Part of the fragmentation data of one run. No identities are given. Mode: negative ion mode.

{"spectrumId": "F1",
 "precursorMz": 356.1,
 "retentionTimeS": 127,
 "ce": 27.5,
 "ions": [[194.2, 100.0]]}

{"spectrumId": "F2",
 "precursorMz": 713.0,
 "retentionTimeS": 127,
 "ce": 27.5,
 "ions": [[356.0, 100.0]]}

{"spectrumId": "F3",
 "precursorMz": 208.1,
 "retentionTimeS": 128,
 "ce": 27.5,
 "ions": [[119.1, 4.7], [120.0, 18.8], [121.1, 8.7], [145.0, 4.3], [146.1, 7.5], [164.0, 100.0], [190.0, 7.9]]}

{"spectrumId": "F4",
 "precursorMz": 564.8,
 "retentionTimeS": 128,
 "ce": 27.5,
 "ions": [[194.1, 4.5], [355.5, 6.4], [356.1, 100.0]]}

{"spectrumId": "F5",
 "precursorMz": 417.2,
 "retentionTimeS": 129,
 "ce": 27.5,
 "ions": [[208.1, 100.0]]}

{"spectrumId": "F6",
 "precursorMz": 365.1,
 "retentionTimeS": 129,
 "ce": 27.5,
 "ions": [[203.0, 19.4], [275.0, 100.0], [305.1, 7.7], [317.1, 29.1], [347.1, 4.8]]}

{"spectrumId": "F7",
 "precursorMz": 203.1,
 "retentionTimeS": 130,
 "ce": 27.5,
 "ions": [[115.9, 27.5], [141.9, 10.0], [159.0, 100.0], [185.9, 9.6]]}

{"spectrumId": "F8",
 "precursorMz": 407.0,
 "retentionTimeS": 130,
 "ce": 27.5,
 "ions": [[203.2, 100.0]]}

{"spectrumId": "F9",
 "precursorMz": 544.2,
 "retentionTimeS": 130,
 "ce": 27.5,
 "ions": [[203.0, 100.0]]}

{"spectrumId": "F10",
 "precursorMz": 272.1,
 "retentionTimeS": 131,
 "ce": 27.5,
 "ions": [[153.1, 4.7], [190.1, 8.7], [192.0, 100.0], [193.1, 7.3], [254.1, 12.5]]}

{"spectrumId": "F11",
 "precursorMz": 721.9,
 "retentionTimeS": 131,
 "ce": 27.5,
 "ions": [[518.2, 100.0], [703.3, 4.3]]}

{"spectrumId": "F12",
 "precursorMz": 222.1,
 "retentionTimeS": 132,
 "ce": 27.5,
 "ions": [[178.1, 100.0]]}

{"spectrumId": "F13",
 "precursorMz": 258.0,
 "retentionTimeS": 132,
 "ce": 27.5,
 "ions": [[178.0, 100.0], [179.1, 11.8], [194.1, 4.7]]}

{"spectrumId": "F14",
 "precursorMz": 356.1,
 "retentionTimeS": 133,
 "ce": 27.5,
 "ions": [[194.1, 100.0]]}

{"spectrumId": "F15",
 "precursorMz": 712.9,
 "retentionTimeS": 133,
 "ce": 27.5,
 "ions": [[356.1, 100.0], [703.8, 4.5]]}

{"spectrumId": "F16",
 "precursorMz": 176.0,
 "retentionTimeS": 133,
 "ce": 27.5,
 "ions": [[85.1, 0.6], [113.0, 0.9], [115.0, 0.9], [117.0, 0.7], [119.0, 0.5], [131.0, 2.3], [133.0, 1.0], [148.0, 7.5], [149.0, 1.8], [156.9, 1.3], [158.2, 0.8], [175.9, 100.0]]}

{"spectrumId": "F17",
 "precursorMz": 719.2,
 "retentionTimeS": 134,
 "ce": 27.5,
 "ions": [[272.1, 16.3], [370.1, 12.3], [387.0, 7.3], [429.1, 6.6], [446.1, 35.4], [573.1, 6.9], [590.2, 14.9], [643.1, 6.2], [660.1, 12.0], [701.5, 21.7], [702.2, 100.0], [703.3, 16.5]]}

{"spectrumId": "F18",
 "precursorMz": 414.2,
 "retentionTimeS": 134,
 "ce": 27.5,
 "ions": [[190.0, 6.4], [396.3, 22.3], [397.1, 100.0], [398.2, 9.6]]}

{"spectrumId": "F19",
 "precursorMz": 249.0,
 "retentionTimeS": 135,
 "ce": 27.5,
 "ions": [[113.0, 4.5], [130.9, 100.0], [174.0, 8.9]]}

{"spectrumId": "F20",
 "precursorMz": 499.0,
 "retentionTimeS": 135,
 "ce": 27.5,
 "ions": [[249.1, 100.0]]}

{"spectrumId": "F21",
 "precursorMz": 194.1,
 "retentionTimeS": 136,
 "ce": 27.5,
 "ions": [[122.0, 6.7], [123.0, 100.0], [124.0, 6.6], [135.1, 18.5], [194.1, 62.0]]}

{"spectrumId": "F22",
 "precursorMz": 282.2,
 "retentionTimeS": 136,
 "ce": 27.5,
 "ions": [[163.2, 4.5], [220.1, 22.7], [238.1, 100.0], [239.1, 15.1], [264.0, 70.0], [265.1, 11.9]]}

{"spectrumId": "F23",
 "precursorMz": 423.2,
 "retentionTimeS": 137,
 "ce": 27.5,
 "ions": [[217.0, 100.0], [218.2, 11.0], [261.1, 5.6], [379.1, 32.2], [380.3, 5.4]]}

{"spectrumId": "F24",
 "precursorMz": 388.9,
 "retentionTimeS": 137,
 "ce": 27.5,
 "ions": [[194.2, 100.0]]}

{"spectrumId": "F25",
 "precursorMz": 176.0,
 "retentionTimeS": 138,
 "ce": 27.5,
 "ions": [[85.1, 0.7], [87.0, 0.8], [113.0, 0.9], [114.9, 0.7], [116.8, 0.9], [131.0, 1.4], [131.9, 0.8], [133.0, 1.0], [145.1, 0.7], [148.0, 8.6], [149.0, 1.0], [157.0, 0.6], [176.0, 100.0]]}

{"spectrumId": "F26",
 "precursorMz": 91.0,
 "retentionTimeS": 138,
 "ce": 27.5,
 "ions": [[58.9, 6.2], [70.9, 7.5], [89.0, 4.1], [90.9, 100.0]]}

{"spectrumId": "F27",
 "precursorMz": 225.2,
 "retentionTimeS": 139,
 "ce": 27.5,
 "ions": [[81.0, 14.6], [83.0, 100.0], [83.8, 5.3], [125.0, 9.9], [143.1, 27.4], [181.0, 8.1], [191.9, 4.6], [207.1, 56.5], [208.2, 9.7], [209.2, 12.6]]}

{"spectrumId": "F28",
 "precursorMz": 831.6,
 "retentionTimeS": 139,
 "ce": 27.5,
 "ions": [[711.2, 14.6], [712.0, 4.8], [720.1, 100.0], [721.0, 18.7], [721.6, 4.2]]}

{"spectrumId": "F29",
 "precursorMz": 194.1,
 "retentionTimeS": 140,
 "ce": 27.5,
 "ions": [[122.9, 100.0], [124.0, 6.7], [134.9, 19.9], [194.0, 69.0]]}

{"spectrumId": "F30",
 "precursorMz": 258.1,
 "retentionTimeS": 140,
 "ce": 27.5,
 "ions": [[73.9, 10.0], [121.0, 5.8], [126.1, 9.0], [145.1, 19.3], [170.0, 8.2], [178.1, 16.9], [199.1, 100.0], [199.9, 6.3], [212.1, 9.9], [213.0, 5.7], [214.2, 6.1], [215.3, 6.8], [240.1, 54.3], [241.2, 12.9]]}

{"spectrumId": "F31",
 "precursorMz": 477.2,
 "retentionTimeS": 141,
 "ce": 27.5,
 "ions": [[377.1, 100.0], [378.1, 14.7]]}

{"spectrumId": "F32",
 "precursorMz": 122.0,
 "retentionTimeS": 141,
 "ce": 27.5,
 "ions": [[77.1, 1.4], [78.1, 11.1], [121.9, 100.0]]}

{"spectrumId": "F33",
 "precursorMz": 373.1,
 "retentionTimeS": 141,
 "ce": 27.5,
 "ions": [[149.0, 100.0], [206.1, 4.1], [223.1, 65.3], [355.3, 14.6], [356.1, 30.4]]}

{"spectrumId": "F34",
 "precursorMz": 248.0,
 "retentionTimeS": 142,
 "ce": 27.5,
 "ions": [[134.1, 15.6], [203.9, 100.0]]}

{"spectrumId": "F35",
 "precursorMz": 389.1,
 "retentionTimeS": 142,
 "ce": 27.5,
 "ions": [[233.1, 30.1], [234.1, 4.1], [245.2, 5.6], [263.1, 25.4], [265.1, 8.7], [277.1, 16.4], [289.1, 11.2], [307.1, 86.9], [308.3, 21.1], [309.1, 100.0], [310.2, 18.5]]}

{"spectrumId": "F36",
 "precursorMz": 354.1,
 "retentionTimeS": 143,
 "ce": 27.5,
 "ions": [[192.2, 100.0]]}

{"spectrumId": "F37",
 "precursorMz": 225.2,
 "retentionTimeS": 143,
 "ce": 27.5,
 "ions": [[81.0, 22.7], [83.0, 100.0], [125.0, 8.4], [143.0, 23.6], [192.0, 7.4], [207.1, 61.0], [208.0, 4.7], [209.0, 6.6]]}

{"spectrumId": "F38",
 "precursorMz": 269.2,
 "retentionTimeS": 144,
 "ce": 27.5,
 "ions": [[131.0, 40.9], [180.9, 5.2], [194.1, 13.4], [207.1, 6.0], [225.0, 44.9], [251.0, 100.0], [252.2, 10.2], [255.1, 17.3]]}

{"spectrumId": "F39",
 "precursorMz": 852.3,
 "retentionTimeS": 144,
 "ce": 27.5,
 "ions": [[254.0, 4.2], [272.0, 25.4], [499.1, 100.0], [500.2, 17.4], [579.2, 16.7], [580.2, 4.8], [690.2, 4.1], [820.1, 6.1], [833.2, 4.6], [834.2, 14.2], [835.3, 4.7], [842.3, 6.8]]}

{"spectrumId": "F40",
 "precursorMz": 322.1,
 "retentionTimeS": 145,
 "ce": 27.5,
 "ions": [[160.0, 100.0], [160.9, 7.2]]}

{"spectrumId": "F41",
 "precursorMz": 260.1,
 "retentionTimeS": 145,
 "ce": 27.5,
 "ions": [[130.9, 100.0]]}

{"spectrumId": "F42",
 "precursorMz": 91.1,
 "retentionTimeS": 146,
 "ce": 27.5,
 "ions": [[59.0, 5.0], [71.0, 6.5], [89.0, 3.7], [90.8, 100.0]]}

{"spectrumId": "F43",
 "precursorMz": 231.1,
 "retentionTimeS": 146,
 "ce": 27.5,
 "ions": [[74.0, 73.4], [156.0, 100.0], [157.1, 6.3], [187.0, 9.4], [188.2, 7.3]]}

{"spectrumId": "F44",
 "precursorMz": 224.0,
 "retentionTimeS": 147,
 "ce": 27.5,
 "ions": [[191.2, 4.1], [192.1, 100.0]]}

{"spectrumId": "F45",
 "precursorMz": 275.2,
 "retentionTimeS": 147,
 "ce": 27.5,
 "ions": [[109.0, 8.4], [127.0, 100.0], [128.0, 5.0], [147.1, 13.6], [230.0, 6.1], [231.2, 18.3]]}

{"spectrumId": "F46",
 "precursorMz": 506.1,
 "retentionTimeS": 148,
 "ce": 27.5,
 "ions": [[424.2, 4.0], [426.3, 100.0], [427.3, 24.7], [488.1, 4.1]]}

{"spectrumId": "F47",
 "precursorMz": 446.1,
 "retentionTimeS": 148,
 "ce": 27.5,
 "ions": [[334.2, 7.4], [364.1, 16.4], [366.1, 100.0], [367.2, 16.8]]}

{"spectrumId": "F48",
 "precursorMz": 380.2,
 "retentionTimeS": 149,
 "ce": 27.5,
 "ions": [[363.0, 100.0], [364.1, 12.1]]}

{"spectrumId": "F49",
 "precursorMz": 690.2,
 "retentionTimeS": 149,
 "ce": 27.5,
 "ions": [[272.1, 10.2], [497.2, 4.6], [499.1, 100.0], [500.2, 15.4]]}

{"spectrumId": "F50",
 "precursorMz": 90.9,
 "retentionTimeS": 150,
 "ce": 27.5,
 "ions": [[59.0, 6.8], [70.9, 7.5], [88.9, 3.6], [90.9, 100.0]]}

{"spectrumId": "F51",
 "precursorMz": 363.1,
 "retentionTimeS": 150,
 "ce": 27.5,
 "ions": [[265.0, 52.1], [266.1, 7.7], [319.2, 100.0], [320.1, 18.6]]}

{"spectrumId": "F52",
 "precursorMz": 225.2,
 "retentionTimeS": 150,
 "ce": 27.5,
 "ions": [[80.9, 17.6], [82.9, 100.0], [84.0, 4.2], [125.1, 7.7], [143.0, 25.2], [192.0, 5.3], [207.1, 50.4], [208.1, 7.3], [209.1, 5.6]]}

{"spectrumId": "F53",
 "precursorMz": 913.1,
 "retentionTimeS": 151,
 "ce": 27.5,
 "ions": [[792.4, 8.4], [793.1, 8.8], [801.5, 100.0], [802.4, 20.4], [803.0, 4.1]]}

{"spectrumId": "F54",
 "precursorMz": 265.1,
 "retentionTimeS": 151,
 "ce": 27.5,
 "ions": [[217.0, 100.0], [218.1, 12.7], [222.2, 8.4], [247.1, 5.5]]}

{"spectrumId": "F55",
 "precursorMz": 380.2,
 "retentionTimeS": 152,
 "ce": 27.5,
 "ions": [[363.0, 100.0], [364.1, 11.1]]}

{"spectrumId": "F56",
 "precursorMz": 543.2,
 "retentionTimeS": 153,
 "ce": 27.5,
 "ions": [[338.0, 26.3], [339.1, 6.2], [355.1, 28.9], [356.1, 6.0], [397.0, 33.8], [398.2, 5.8], [414.1, 100.0], [415.2, 16.3], [484.1, 24.2], [524.2, 9.6], [525.1, 53.3], [526.1, 10.7]]}

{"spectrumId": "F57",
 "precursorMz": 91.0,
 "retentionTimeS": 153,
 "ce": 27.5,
 "ions": [[59.0, 6.7], [61.1, 0.5], [70.9, 7.1], [88.9, 2.8], [90.9, 100.0]]}

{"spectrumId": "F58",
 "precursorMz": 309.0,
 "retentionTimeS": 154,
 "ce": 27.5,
 "ions": [[265.0, 100.0]]}

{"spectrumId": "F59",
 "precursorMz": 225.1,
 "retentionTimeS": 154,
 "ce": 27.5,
 "ions": [[81.0, 17.4], [83.0, 100.0], [125.1, 11.8], [143.1, 22.7], [192.1, 5.0], [207.1, 62.4], [209.0, 8.3]]}

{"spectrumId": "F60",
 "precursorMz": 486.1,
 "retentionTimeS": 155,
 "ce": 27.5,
 "ions": [[190.1, 5.9], [192.0, 54.1], [249.0, 9.3], [251.1, 6.1], [295.0, 100.0], [376.1, 17.3], [442.1, 8.7]]}

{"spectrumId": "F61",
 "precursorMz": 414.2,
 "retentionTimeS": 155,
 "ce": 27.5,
 "ions": [[190.0, 16.0], [341.1, 46.2], [353.2, 28.3], [354.2, 6.5], [355.1, 9.1], [370.1, 4.7], [396.2, 19.7], [397.1, 100.0], [398.1, 7.2]]}

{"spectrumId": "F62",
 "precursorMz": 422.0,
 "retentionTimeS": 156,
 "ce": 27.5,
 "ions": [[334.1, 6.7], [378.0, 31.9], [405.0, 100.0]]}

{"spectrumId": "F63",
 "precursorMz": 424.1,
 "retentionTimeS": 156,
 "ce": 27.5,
 "ions": [[379.1, 8.5], [406.0, 24.2], [407.1, 100.0]]}

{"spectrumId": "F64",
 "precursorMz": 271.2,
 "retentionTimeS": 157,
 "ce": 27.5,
 "ions": [[113.0, 10.6], [130.9, 100.0], [169.0, 5.1], [183.1, 20.7], [196.2, 54.0], [197.1, 15.7], [209.2, 14.1], [227.1, 34.4], [243.0, 4.7], [252.1, 4.4], [253.2, 7.9]]}

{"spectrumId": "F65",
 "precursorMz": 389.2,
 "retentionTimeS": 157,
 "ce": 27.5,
 "ions": [[245.2, 7.1], [248.1, 7.1], [263.1, 36.8], [264.1, 5.9], [289.1, 15.6], [307.1, 100.0], [308.1, 15.1], [309.2, 4.0]]}

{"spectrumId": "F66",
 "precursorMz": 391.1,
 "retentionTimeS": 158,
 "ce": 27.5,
 "ions": [[231.2, 4.2], [246.1, 5.3], [249.1, 6.2], [263.0, 14.3], [264.1, 31.8], [265.1, 4.2], [271.1, 10.1], [289.1, 5.5], [290.1, 15.8], [307.2, 41.9], [308.1, 100.0], [309.2, 16.6], [310.1, 5.9]]}

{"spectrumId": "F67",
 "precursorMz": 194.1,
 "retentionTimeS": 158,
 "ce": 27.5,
 "ions": [[79.9, 100.0], [122.9, 29.4], [134.9, 5.1], [186.6, 10.6], [194.2, 17.0]]}

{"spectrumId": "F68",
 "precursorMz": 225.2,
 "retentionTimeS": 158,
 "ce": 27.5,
 "ions": [[81.0, 14.7], [83.0, 100.0], [125.0, 8.7], [143.0, 28.1], [207.1, 50.2], [208.2, 8.5], [209.1, 6.9]]}

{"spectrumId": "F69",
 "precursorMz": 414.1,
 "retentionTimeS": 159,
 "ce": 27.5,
 "ions": [[338.1, 35.2], [355.1, 100.0], [396.2, 8.3], [397.2, 13.1]]}

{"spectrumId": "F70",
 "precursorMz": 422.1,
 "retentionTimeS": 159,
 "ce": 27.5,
 "ions": [[334.1, 8.1], [378.0, 33.8], [405.0, 100.0]]}

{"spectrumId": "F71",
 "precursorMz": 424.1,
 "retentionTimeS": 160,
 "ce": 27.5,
 "ions": [[379.1, 13.3], [406.1, 37.9], [407.0, 100.0]]}

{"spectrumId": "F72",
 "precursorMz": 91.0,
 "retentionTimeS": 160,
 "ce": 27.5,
 "ions": [[59.0, 7.5], [70.9, 6.1], [88.9, 4.8], [90.9, 100.0]]}

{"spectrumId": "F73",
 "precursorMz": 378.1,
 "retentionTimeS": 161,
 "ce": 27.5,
 "ions": [[334.1, 100.0], [335.1, 12.9], [361.0, 63.5], [362.1, 8.7]]}

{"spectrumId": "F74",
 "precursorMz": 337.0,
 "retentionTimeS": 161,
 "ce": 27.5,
 "ions": [[217.2, 4.1], [294.2, 9.4], [319.1, 100.0]]}

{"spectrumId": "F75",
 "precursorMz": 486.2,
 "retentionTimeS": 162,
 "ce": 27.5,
 "ions": [[192.0, 33.0], [251.0, 5.3], [261.1, 4.4], [295.0, 36.5], [383.1, 100.0], [384.2, 11.0], [427.1, 52.1], [428.2, 4.2], [441.2, 4.2], [442.1, 23.4], [444.2, 5.6], [468.1, 13.2]]}

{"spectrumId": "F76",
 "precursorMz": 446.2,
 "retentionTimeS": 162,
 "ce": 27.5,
 "ions": [[334.1, 7.7], [364.1, 14.5], [366.2, 100.0], [367.3, 16.0], [429.1, 10.7]]}

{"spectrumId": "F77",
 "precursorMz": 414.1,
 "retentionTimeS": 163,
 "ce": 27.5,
 "ions": [[338.0, 25.3], [355.1, 100.0]]}

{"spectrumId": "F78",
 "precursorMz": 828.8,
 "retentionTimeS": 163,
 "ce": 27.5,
 "ions": [[294.1, 5.0], [338.1, 35.8], [355.1, 12.3], [414.1, 100.0]]}

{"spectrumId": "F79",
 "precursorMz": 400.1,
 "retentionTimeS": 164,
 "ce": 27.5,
 "ions": [[190.1, 9.4], [192.0, 37.8], [207.0, 16.3], [383.1, 100.0]]}

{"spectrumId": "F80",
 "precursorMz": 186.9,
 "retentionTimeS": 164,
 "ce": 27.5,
 "ions": [[79.8, 25.9], [80.9, 23.9], [107.0, 48.4], [186.9, 100.0]]}

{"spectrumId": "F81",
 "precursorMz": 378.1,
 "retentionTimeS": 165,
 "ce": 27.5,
 "ions": [[334.1, 100.0], [335.1, 5.2], [361.0, 78.8], [362.1, 5.2]]}

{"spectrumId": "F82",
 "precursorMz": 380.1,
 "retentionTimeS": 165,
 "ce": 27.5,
 "ions": [[335.1, 17.6], [362.2, 19.9], [363.0, 100.0]]}

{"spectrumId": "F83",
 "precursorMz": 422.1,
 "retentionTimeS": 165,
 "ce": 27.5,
 "ions": [[378.2, 13.9], [405.0, 100.0], [406.1, 6.7]]}

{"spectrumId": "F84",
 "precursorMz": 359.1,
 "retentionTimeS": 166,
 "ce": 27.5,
 "ions": [[151.1, 5.0], [190.0, 7.6], [207.0, 32.3], [316.1, 11.6], [342.1, 100.0]]}

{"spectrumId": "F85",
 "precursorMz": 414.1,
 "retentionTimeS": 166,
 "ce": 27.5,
 "ions": [[338.0, 34.4], [355.1, 100.0], [396.1, 6.1]]}

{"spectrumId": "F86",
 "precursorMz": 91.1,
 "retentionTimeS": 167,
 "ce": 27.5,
 "ions": [[58.9, 6.5], [70.9, 7.2], [89.0, 3.8], [90.9, 100.0]]}

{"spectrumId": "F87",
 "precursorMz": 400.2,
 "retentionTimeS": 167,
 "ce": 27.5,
 "ions": [[190.0, 14.9], [192.1, 73.5], [207.1, 33.1], [356.0, 8.7], [383.0, 100.0], [384.2, 9.9]]}

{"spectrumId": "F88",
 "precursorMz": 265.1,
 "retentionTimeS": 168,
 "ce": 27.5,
 "ions": [[160.0, 23.8], [172.0, 9.6], [177.9, 10.1], [179.1, 9.2], [189.0, 9.6], [191.0, 10.9], [192.9, 100.0], [194.1, 26.9], [206.1, 14.5], [223.0, 59.3], [224.1, 8.3], [231.2, 13.7], [237.0, 54.2], [250.0, 25.8]]}

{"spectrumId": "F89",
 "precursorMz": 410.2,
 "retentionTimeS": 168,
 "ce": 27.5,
 "ions": [[127.9, 27.2], [187.1, 4.0], [219.2, 11.8], [263.1, 56.6], [264.2, 6.8], [281.1, 87.3], [282.2, 10.1], [366.3, 7.0], [392.2, 100.0], [393.3, 12.1]]}

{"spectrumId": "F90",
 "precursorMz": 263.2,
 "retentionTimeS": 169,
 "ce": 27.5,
 "ions": [[97.9, 100.0], [100.0, 4.1], [115.2, 9.9], [115.9, 66.7], [142.0, 20.9], [178.4, 12.5], [179.0, 8.0], [188.1, 16.5], [218.1, 5.2], [219.1, 13.7], [244.0, 4.5], [246.0, 6.3]]}

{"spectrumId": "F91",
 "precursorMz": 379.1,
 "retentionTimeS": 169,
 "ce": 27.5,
 "ions": [[217.1, 100.0], [218.2, 4.9], [334.1, 23.8], [335.2, 9.2], [361.1, 22.8], [362.2, 6.2], [363.2, 13.1]]}

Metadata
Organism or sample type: Rattus norvegicus
Mass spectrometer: Thermo Q Exactive Orbitrap
Study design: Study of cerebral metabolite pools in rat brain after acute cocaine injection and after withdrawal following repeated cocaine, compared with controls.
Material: brain tissue
Method: negative mode, reversed phase C18-PFP
Sample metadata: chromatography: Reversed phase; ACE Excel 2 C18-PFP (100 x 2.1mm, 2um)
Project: Cocaine administration and withdrawal
Repository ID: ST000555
